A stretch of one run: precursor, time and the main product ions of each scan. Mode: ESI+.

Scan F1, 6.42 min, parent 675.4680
LARGE [over 20%]: m/z 675.4655
MEDIUM [5 to 20%]: m/z 339.2550 615.4545 634.3528
SMALL [up to 5%]: m/z 268.1068 283.0573 298.0753 337.2770 381.2605 397.2587 531.3586 590.3541 591.3718 592.4411 614.4661 615.4808 617.5037 634.3927 635.3595 636.3485 636.4049 658.2585

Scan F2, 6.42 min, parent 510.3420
LARGE [over 20%]: m/z 353.2480 458.3331 459.3493 467.3139 468.2992 468.3154 468.3351 469.3062 469.3265 470.3549 471.2419 471.3637 476.3440 476.3678 477.2866 477.3499 479.2765 480.2732 494.3754 496.3387 510.3442
MEDIUM [5 to 20%]: m/z 470.3817

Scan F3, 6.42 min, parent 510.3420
LARGE [over 20%]: m/z 309.2734 467.3219 468.3190 469.3156 469.3443 470.3651 476.3516 477.3560 479.2739 494.3670 496.3385 510.3354
MEDIUM [5 to 20%]: m/z 391.2556 451.2835 452.3546 471.2495 471.3527 471.3725 472.3402 477.2885 478.3034 491.3163

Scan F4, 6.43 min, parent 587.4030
LARGE [over 20%]: m/z 418.2581 474.3146 475.3168 530.3719 531.3884

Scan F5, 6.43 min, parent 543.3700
LARGE [over 20%]: m/z 384.3254

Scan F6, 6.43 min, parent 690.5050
LARGE [over 20%]: m/z 690.4990
MEDIUM [5 to 20%]: m/z 353.2303
SMALL [up to 5%]: m/z 282.1726 337.2344 338.2392 354.2386 409.2536 410.2638

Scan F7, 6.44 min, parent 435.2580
LARGE [over 20%]: m/z 69.0761 108.0823 173.0938 221.1211 224.1510 231.1683 237.1343 299.1658 310.1840 312.2036 313.1663 321.2583 389.2896 392.3160 393.3069 396.3098 397.2944 397.3106 407.2880 407.3401 410.3201 435.2560

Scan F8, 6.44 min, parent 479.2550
LARGE [over 20%]: m/z 415.2929 437.2951
MEDIUM [5 to 20%]: m/z 397.3042 398.3157 414.2919 416.2922 436.2934 438.3107
SMALL [up to 5%]: m/z 146.0368 180.1336 261.1211 408.1441 413.2869 419.2947 425.3078 432.2983 437.3883 438.2908 439.3184 439.3358 441.2986 441.3588

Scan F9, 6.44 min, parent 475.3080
LARGE [over 20%]: m/z 435.2872 436.2892
SMALL [up to 5%]: m/z 413.2817 414.2909 437.2928

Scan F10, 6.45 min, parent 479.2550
LARGE [over 20%]: m/z 414.2836 436.2856 437.2964 438.3011
MEDIUM [5 to 20%]: m/z 250.1748 251.1804 284.2574 355.2185 393.1825 409.3120 415.2715 415.2858 415.3080 422.3111 437.3824 439.3329 441.2951 447.2960 448.2930 450.1997 451.2988 461.3073

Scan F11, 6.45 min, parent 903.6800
LARGE [over 20%]: m/z 117.0306 276.0769 305.9802 423.1154 463.3149 464.3228 467.1060 511.1743 527.2726 566.2887 591.3489 733.5203 745.6616 750.5601 758.3970 863.4498 867.6454 870.5299 874.4941
MEDIUM [5 to 20%]: m/z 406.1115 526.0801 537.3306

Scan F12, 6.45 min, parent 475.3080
LARGE [over 20%]: m/z 433.3031 435.2871 436.2915
MEDIUM [5 to 20%]: m/z 434.3087 437.2993 475.3074
SMALL [up to 5%]: m/z 413.2896 414.2891 432.2943 447.3221

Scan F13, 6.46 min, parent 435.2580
LARGE [over 20%]: m/z 81.0688 89.0596 95.0923 205.1230 261.1257 279.1712 285.1441 312.1711 392.2936 393.3026 394.3145 394.3304 395.2706 397.3115 403.3026 405.3167 407.1469 409.3053 417.1721 419.3059 420.2838 421.3160

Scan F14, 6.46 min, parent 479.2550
LARGE [over 20%]: m/z 283.1707 437.2945 437.3582 439.3228
MEDIUM [5 to 20%]: m/z 144.1022 177.1137 225.1017 264.9818 290.1540 357.2333 378.3386 415.2885 416.2978 416.3242 421.3004 438.3037 440.3158 447.2732 449.3328 451.1487 464.1575 464.3062

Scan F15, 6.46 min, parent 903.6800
LARGE [over 20%]: m/z 467.0895 903.6677
MEDIUM [5 to 20%]: m/z 145.0281 226.1625 251.1667 253.1279 352.1694 458.2019 470.1470 471.2552 482.0735 483.2425 507.3714 525.1769 526.0927 531.2599 631.4145 771.3962 798.4743 862.4089 862.6313 886.4723

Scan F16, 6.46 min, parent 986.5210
LARGE [over 20%]: m/z 433.3065 578.4289 592.1447 593.1482 594.1414
MEDIUM [5 to 20%]: m/z 201.1275 377.3147 381.1596 500.3940 514.3232 577.4288 593.1708 594.1724 608.1707 611.1763 612.1909 700.4634 727.1898 729.4056 736.4039 945.7053 970.5099

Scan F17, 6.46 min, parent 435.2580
LARGE [over 20%]: m/z 149.1279 161.0536 165.0887 187.1120 229.1566 237.1245 241.1243 321.1259 322.1304 325.2538 365.2823 375.3119 376.2950 385.3066 393.3141 397.2898 403.3089 404.1969 404.3070 407.3207 409.3117 420.2801

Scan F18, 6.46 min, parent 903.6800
LARGE [over 20%]: m/z 113.0969 289.1820 305.9771 340.2885 409.3222 435.0967 495.3232 502.3006 504.3484 508.1003 509.2733 510.1353 530.1138 610.1276 639.3149 671.1868 748.5740 758.5366 784.5727 796.4577 815.6646 870.5349

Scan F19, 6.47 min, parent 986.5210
LARGE [over 20%]: m/z 151.1149 433.3133 577.4290 592.1354 592.1680 593.1887 913.5063
MEDIUM [5 to 20%]: m/z 125.1286 233.1725 241.1942 258.1920 345.2018 356.1158 359.0831 402.8087 434.3239 527.3575 534.1437 590.1454 595.1843 613.4753 774.4346

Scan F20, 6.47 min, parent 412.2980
LARGE [over 20%]: m/z 173.0962 175.1120 191.1070 393.3153 394.3185
MEDIUM [5 to 20%]: m/z 174.0998 192.1104 213.1272 215.1423 231.1375 267.1742 323.2365 395.3206
SMALL [up to 5%]: m/z 145.1012 176.1149 187.1118 189.0903 201.1273 216.1461 227.1432 269.1892 324.2401

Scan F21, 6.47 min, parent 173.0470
LARGE [over 20%]: m/z 145.1019 155.0840 158.0734
MEDIUM [5 to 20%]: m/z 105.0712 117.0668 117.0748 128.0606 129.0684 130.0782 131.0482 131.0744 145.0646 146.1075 147.1160 156.0903 159.0762
SMALL [up to 5%]: m/z 91.0564 115.0526 128.0670 143.0862 144.0908 160.0907

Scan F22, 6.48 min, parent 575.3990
LARGE [over 20%]: m/z 93.0754 105.0778 123.1136 133.0674 147.1153 249.2335 271.1654 276.2655 280.2476 354.2963 387.2693 418.3170 475.3191 476.3215 476.3434 479.3796 507.5002 533.3389 534.3455 537.3643 556.3676

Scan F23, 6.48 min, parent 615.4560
LARGE [over 20%]: m/z 615.4589
MEDIUM [5 to 20%]: m/z 337.2389 577.4191
SMALL [up to 5%]: m/z 133.0900 220.0571 313.2140 319.2361 321.2459 335.2225 339.2701 363.2668 415.2471 415.2664 445.3059 527.3995 557.3983 575.3494 575.3945 579.4270 596.4540 597.4465 599.4490

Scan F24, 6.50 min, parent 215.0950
LARGE [over 20%]: m/z 123.1144 124.9685 128.9416 132.9180 172.1200 173.0959 173.1370 175.0584 175.0995 176.0439 178.0480 187.0693 196.1244 197.0946 197.1336 199.1102 200.1056 201.0429 204.0908
MEDIUM [5 to 20%]: m/z 172.0598

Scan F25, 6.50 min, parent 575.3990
LARGE [over 20%]: m/z 487.2849 533.3179 534.3281
MEDIUM [5 to 20%]: m/z 79.0565 105.0685 121.1002 149.1339 181.1642 205.1531 207.1764 221.0867 245.2297 263.2341 277.2142 278.1904 279.2306 473.2889 473.3621 496.1742 535.3075 535.3396 537.3555

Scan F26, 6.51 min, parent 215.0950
LARGE [over 20%]: m/z 139.0306 141.0049 147.0549 158.1046 167.0899 173.0993 174.0586 175.0147 175.1093 177.1233 184.1202 197.0954 201.0356 202.0796 204.1048
MEDIUM [5 to 20%]: m/z 93.9005

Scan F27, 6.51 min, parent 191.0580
LARGE [over 20%]: m/z 93.0746 122.1068 133.0164 148.8821 150.0417 151.0243 151.0542 152.0594 173.0987 178.0754 180.0981
MEDIUM [5 to 20%]: m/z 79.0403 107.0827 108.8973 109.9635 138.0653 152.0761 153.0040 153.1224 171.0316 175.0860 179.0844

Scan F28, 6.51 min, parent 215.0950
LARGE [over 20%]: m/z 129.0697 129.1197 133.1052 133.9405 146.0643 148.0759 167.0438 167.0855 174.9868 182.1067 182.1170 197.1410 200.1156 200.1283
MEDIUM [5 to 20%]: m/z 93.0721 121.1046 143.0883 175.0146 175.0601 176.0842 177.0853 202.0727

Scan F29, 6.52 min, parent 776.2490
LARGE [over 20%]: m/z 281.0508 341.0180 355.0699 356.0694 429.0872
MEDIUM [5 to 20%]: m/z 207.0325 223.0633 266.9988 282.0518 283.0501 342.0169 343.0163 357.0667 371.1008 430.0894
SMALL [up to 5%]: m/z 73.0473 221.0861 267.9991 268.9971 372.1042 415.0361 431.0812

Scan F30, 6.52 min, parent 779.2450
LARGE [over 20%]: m/z 266.9969 281.0494 282.0513 283.0476 341.0147 342.0153 343.0154 355.0686 356.0691 357.0690 358.0686 431.0847
MEDIUM [5 to 20%]: m/z 73.0468 184.0752 207.0339 223.0630 268.9970 344.0165 359.0705 429.0876 430.0941 432.0839

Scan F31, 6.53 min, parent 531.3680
LARGE [over 20%]: m/z 493.3271
MEDIUM [5 to 20%]: m/z 276.2690 433.3091
SMALL [up to 5%]: m/z 218.1130 277.2683 429.3129 447.3196 490.3022 491.3167 492.3216 493.2725 494.3226

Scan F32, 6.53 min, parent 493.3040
LARGE [over 20%]: m/z 460.3559
MEDIUM [5 to 20%]: m/z 89.0586 133.0844 214.1462 283.1756 331.2476 426.0776 442.3445 451.3089 451.3429 452.3045 452.3311 453.3445 455.3074 474.9991 475.2830 476.0203 476.3526 477.3236 478.3669
SMALL [up to 5%]: m/z 460.5444 474.0768

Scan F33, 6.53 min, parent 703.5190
LARGE [over 20%]: m/z 266.9978 281.0513 341.0181 355.0690 356.0709 357.0663 703.5116
MEDIUM [5 to 20%]: m/z 207.0338 223.0636 268.0048 282.0517 342.0196 343.0167 371.0997 372.1028 429.0867 430.0911 431.0857
SMALL [up to 5%]: m/z 269.0016 283.0551 358.0776 373.1039

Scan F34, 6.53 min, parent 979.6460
LARGE [over 20%]: m/z 83.0879 154.0844 251.1713 317.0833 367.0755 368.0825 375.3072 395.0762 396.0668 396.0869 397.0832 453.0846 503.1234 531.1248 566.1786 567.1729 588.1378 727.3836
MEDIUM [5 to 20%]: m/z 155.0892 171.1214 519.2893 765.4383

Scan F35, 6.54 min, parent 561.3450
LARGE [over 20%]: m/z 173.0934 281.1896 523.3373
MEDIUM [5 to 20%]: m/z 93.0711 105.0718 147.0780 147.1114 147.1218 149.1335 161.1024 195.1195 197.1360 225.1296 235.1381 253.1951 263.1769 263.2398 282.1886 282.2018 429.3778 459.3160 481.4034

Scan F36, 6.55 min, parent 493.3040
LARGE [over 20%]: m/z 133.0850 177.1119 283.1714 286.0637 409.3118 451.3237 460.3515 474.9980 477.3021
MEDIUM [5 to 20%]: m/z 87.0473 89.0603 177.1202 184.0769 250.1752 361.2867 410.3167 455.3548 458.4044 460.3681 476.3646 478.3680 493.3036

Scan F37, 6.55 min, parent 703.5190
LARGE [over 20%]: m/z 281.0532 341.0188 342.0163 355.0688 356.0729 357.0680 703.5103
MEDIUM [5 to 20%]: m/z 207.0255 223.0594 224.0645 267.0031 267.9947 282.0478 283.0499 343.0123 358.0678 371.1024 429.0943 430.0795 430.0945 431.0863 432.0878

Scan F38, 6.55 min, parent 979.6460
LARGE [over 20%]: m/z 133.0670 154.0867 367.0840 377.3174 378.3202 395.0730 395.3260 453.0824 471.1020 549.1456 567.1621 588.1337
MEDIUM [5 to 20%]: m/z 108.0901 126.0976 273.2182 470.1208 503.1297 520.1506 550.1558 566.1604 606.1517 785.3918

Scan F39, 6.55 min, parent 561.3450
LARGE [over 20%]: m/z 281.1885 282.1946 523.3430
MEDIUM [5 to 20%]: m/z 86.0992 91.0562 105.0636 105.0731 119.0858 145.0647 147.0797 147.1208 173.0964 199.1473 211.1125 241.2174 253.1937 429.3698 441.8107 460.9435 474.9966 519.3581 523.3118

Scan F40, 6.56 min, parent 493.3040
LARGE [over 20%]: m/z 89.0626 133.0862 283.1749 391.2987 451.3233 452.3148 463.2823
MEDIUM [5 to 20%]: m/z 133.0773 177.1174 195.1274 250.1753 409.3125 410.3209 433.3055 451.3543 452.3388 453.2719 453.3218 460.3594 474.9988 478.3248 493.3092

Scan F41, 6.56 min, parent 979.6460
LARGE [over 20%]: m/z 149.0509 154.0943 197.1320 251.1742 279.2338 281.0448 307.2437 367.0841 377.3185 378.3114 389.2849 395.0697 395.0822 395.3178 435.0712 495.2983 537.1772 548.1538 566.1721 588.1447 683.3611 977.7375

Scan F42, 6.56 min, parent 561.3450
LARGE [over 20%]: m/z 281.1871 523.3330
MEDIUM [5 to 20%]: m/z 105.0721 107.0836 147.0631 147.0751 147.1201 149.1331 157.0987 171.0799 187.1150 195.1101 215.0517 282.2023 406.2113 430.3887 435.2357 491.2554 519.3177 521.3185 522.3083 561.3417

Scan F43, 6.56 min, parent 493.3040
LARGE [over 20%]: m/z 89.0578 133.0836 283.1721 433.3090 451.3083 451.3272 452.3284 452.3555 453.3382 463.2736 463.2956
MEDIUM [5 to 20%]: m/z 79.0531 110.0609 187.1361 267.1747 350.2065 409.3222 454.2921 461.3477 464.3257 476.3416 493.3031

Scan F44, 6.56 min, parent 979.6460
LARGE [over 20%]: m/z 367.0825 377.3201 395.0667 522.1635 548.1471 549.1504 566.1711 588.1531
MEDIUM [5 to 20%]: m/z 102.1246 338.2130 378.3371 395.0895 452.1067 507.3242 558.1601 571.3411 603.2088 604.3007 699.3479 711.3323 889.4698 935.6782

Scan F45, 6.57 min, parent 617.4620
LARGE [over 20%]: m/z 337.2353 338.2373 617.4678
MEDIUM [5 to 20%]: m/z 615.4621
SMALL [up to 5%]: m/z 339.2421 599.4625

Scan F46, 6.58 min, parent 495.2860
LARGE [over 20%]: m/z 89.0613 133.0888 232.0528 236.1463 283.1711 477.3308 480.3690
MEDIUM [5 to 20%]: m/z 91.0552 133.0773 177.1048 177.1177 184.0728 232.0685 260.1705 395.2927 453.2906 455.3031 455.3363 463.2804 464.2894 475.9955 478.3447

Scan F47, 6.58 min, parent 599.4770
LARGE [over 20%]: m/z 321.2625 599.4821
MEDIUM [5 to 20%]: m/z 322.2694
SMALL [up to 5%]: m/z 81.0746 128.0697 199.1529 235.1383 237.1581 304.2463 320.2585 323.2652 380.2914 499.3745 557.3466 558.4920 558.5216 559.3972 560.4703 569.3745 582.4675 583.4886 597.5992

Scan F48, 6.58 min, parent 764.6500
LARGE [over 20%]: m/z 482.3872 500.3943 501.3970
MEDIUM [5 to 20%]: m/z 353.0849 357.0573 388.0993 389.1318 483.3701 483.3993 502.3970 575.5065 581.5029 623.5052 623.5885 676.5439 706.5264 721.4852 722.4144 723.3856 723.4911 724.4277 762.5914

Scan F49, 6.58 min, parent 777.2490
LARGE [over 20%]: m/z 266.9981 281.0523 341.0186 355.0699 356.0717 357.0681 401.1284 429.0927 597.4852 721.4818
MEDIUM [5 to 20%]: m/z 73.0446 184.0765 207.0313 221.0863 268.9982 282.0528 283.0459 326.9771 342.0210 343.0125 498.3580 498.3775

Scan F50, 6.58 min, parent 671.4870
LARGE [over 20%]: m/z 671.4821
SMALL [up to 5%]: m/z 133.0835 214.0479 215.0328 232.0605 234.0702 247.0612 294.2358 296.1497 301.2870 375.2496 377.3192 378.3232 379.3337 391.2486 412.3733 611.4242 613.4316 639.4233 640.3748 655.4941 669.4731

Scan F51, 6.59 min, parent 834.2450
LARGE [over 20%]: m/z 281.0528 341.0177 355.0698 356.0702 461.1483
MEDIUM [5 to 20%]: m/z 223.0596 224.0634 266.9943 282.0463 283.0499 342.0170 356.0881 357.0633 371.1052 372.1018 415.0323 429.0888 461.1671
SMALL [up to 5%]: m/z 207.0326 221.0878 268.0028 431.0878

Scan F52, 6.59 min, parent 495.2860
LARGE [over 20%]: m/z 232.0562 236.1511 463.3192 477.3344 478.3389 480.3502 480.3723
MEDIUM [5 to 20%]: m/z 133.0872 134.1097 177.1084 195.1286 283.1705 416.8373 434.3206 438.3038 439.2374 447.2984 455.3234 464.2766 464.3188 465.2983 479.3401

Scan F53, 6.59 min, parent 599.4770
LARGE [over 20%]: m/z 321.2600 322.2671 514.3690
MEDIUM [5 to 20%]: m/z 139.0403 165.1308 261.0764 261.2167 264.2299 264.2666 376.3106 377.3013 401.2724 415.2558 557.3129 558.2525 558.4155 558.4839 559.3243 561.3270 583.3673 583.4384 583.4961

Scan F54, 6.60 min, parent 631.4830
LARGE [over 20%]: m/z 177.1613 275.2052 313.2831 330.2794 335.2664 337.2072 375.2473 375.2693 376.2544 378.3347 473.3070 591.3873 592.3717 593.3260 598.4507
MEDIUM [5 to 20%]: m/z 175.1467 242.1935 351.2574 353.2275 555.3327 571.4109 613.4678

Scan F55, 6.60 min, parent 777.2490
LARGE [over 20%]: m/z 184.0737 281.0497 341.0143 342.0153 355.0704 356.0682 429.0923 431.0865 498.3721 721.4797
MEDIUM [5 to 20%]: m/z 184.0616 266.9956 283.0529 343.0210 357.0845 372.0909 399.1154 401.1300 430.0775 498.3948 597.4853 775.5201

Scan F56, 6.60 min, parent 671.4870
LARGE [over 20%]: m/z 671.4858
SMALL [up to 5%]: m/z 185.1311 278.1363 319.2254 341.0137 349.2880 375.2566 375.2989 376.2620 377.3078 393.2307 399.2197 407.3430 475.3193 476.3143 512.3788 621.4648 630.3514 631.3613 639.2293 641.4115 655.4595

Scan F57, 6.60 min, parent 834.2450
LARGE [over 20%]: m/z 281.0541 341.0152 355.0704 356.0694
MEDIUM [5 to 20%]: m/z 73.0447 207.0297 223.0643 266.9978 282.0540 342.0227 357.0693 371.1006 372.1051 429.0865 461.1321 461.1575 489.0592
SMALL [up to 5%]: m/z 267.9962 281.0382 283.0501 343.0052 358.0794

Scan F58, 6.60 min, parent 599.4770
LARGE [over 20%]: m/z 321.2604 514.3708 599.4727
MEDIUM [5 to 20%]: m/z 121.0979 187.1055 208.1116 279.1765 304.2593 319.2498 320.2612 322.2727 582.4864
SMALL [up to 5%]: m/z 228.1541 303.2505 320.2407 415.2571 515.3781 550.4133 552.1754 561.4239 565.4619 567.4272

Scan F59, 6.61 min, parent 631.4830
LARGE [over 20%]: m/z 631.4890
MEDIUM [5 to 20%]: m/z 95.0867 335.2621 375.2516
SMALL [up to 5%]: m/z 163.1475 174.1344 195.0750 243.2116 250.1769 254.0514 255.1044 261.2258 262.2252 336.2593 337.2892 376.2530 385.0769 391.0888 590.4458 593.3282 593.4100 613.4977

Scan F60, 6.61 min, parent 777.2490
LARGE [over 20%]: m/z 184.0800 223.0651 281.0528 355.0689 356.0702 429.0845 775.5387
MEDIUM [5 to 20%]: m/z 184.0417 207.0368 224.0640 341.0073 357.0687 359.2654 400.0877 401.3102 430.0776 498.3782 597.4979 635.4234 689.5040 716.5103 721.4878

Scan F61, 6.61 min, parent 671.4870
LARGE [over 20%]: m/z 671.4856
SMALL [up to 5%]: m/z 268.0975 283.2562 319.2246 375.2455 375.2596 375.3078 613.4316 613.4806 629.3668 653.4819

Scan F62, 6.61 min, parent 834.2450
LARGE [over 20%]: m/z 281.0503 355.0679 356.0634 429.0897
MEDIUM [5 to 20%]: m/z 73.0474 207.0329 267.0004 341.0052 341.0234 342.0082 356.0793 357.0743 371.0998 430.0867 474.9926 475.0115
SMALL [up to 5%]: m/z 147.0660 223.0634 267.9925 282.0567 476.0022 483.0291

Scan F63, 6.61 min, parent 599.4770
LARGE [over 20%]: m/z 306.2734 321.2605 514.3741 599.4846
MEDIUM [5 to 20%]: m/z 121.1017 133.0817 151.1111 216.1819 260.1313 264.2443 265.2495 320.2664 322.2628 364.1776 378.2916 458.2775 459.2719 463.3190 558.5057 570.4010 581.2241 581.4387

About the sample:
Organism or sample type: Lecanicillium psalliotae
Acquired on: Xevo TQ MS
Study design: Pure cultures of the hyperparasitic fungus Lecanicillium psalliotae were grown on different solid substrates (oats, brown rice, white rice, coffee) to compare their metabolite profiles. Runs include blanks and a pooled QC.
Strain: H35
Medium: oats
Title: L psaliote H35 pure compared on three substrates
